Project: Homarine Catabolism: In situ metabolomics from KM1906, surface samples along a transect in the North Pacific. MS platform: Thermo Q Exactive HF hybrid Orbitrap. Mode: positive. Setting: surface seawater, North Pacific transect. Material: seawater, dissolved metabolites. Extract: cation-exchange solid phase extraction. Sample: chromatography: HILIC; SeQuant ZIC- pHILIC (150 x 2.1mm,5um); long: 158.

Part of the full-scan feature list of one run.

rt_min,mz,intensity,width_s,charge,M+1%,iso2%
0.07,128.107,6.4e4,8,-,-,-
0.10,123.948,5.5e4,5,-,-,-
0.13,236.113,4.4e4,6,-,-,-
0.13,140.143,4.0e4,28,-,-,-
0.13,358.234,3.6e4,13,-,-,-
0.13,83.086,2.0e4,8,-,-,-
0.15,285.200,7.3e4,40,-,-,-
0.15,408.146,7.1e4,7,-,-,-
0.15,367.094,6.8e4,8,-,-,-
0.15,208.191,4.2e4,9,-,-,-
0.15,106.066,3.7e4,7,-,-,-
0.15,136.112,3.6e4,14,-,-,-
0.15,141.091,3.2e4,33,-,-,-
0.15,185.117,1.8e4,10,-,-,-
0.16,312.229,5.3e4,17,-,-,-
0.16,198.128,2.5e4,23,-,-,-
0.16,134.097,2.5e4,8,-,-,-
0.18,363.088,7.6e4,10,-,-,-
0.20,195.088,3.8e4,11,-,-,-
0.20,103.087,3.7e4,23,-,-,-
0.20,116.053,2.6e4,50,-,-,-
0.20,73.040,2.4e4,21,-,-,-
0.20,130.123,1.6e4,19,-,-,-
0.21,358.201,6.1e4,37,-,-,-
0.21,436.343,5.5e4,71,-,-,-
0.21,392.288,3.9e4,93,-,-,-
0.21,428.276,2.7e4,24,-,-,-
0.21,158.097,2.7e4,26,-,-,-
0.21,154.086,1.6e4,11,-,-,-
0.23,141.113,6.4e4,10,-,-,-
0.23,343.296,5.6e4,30,-,-,-
0.23,242.223,2.7e4,9,-,-,-
0.23,156.991,2.1e4,15,-,-,-
0.23,191.111,2.1e4,9,-,-,-
0.23,270.038,2.0e4,35,-,-,-
0.23,126.075,1.9e4,80,-,-,-
0.23,166.050,1.8e4,10,-,-,-
0.24,708.512,5.1e4,19,-,-,-
0.24,179.064,4.4e4,30,-,-,-
0.24,324.217,3.4e4,32,-,-,-
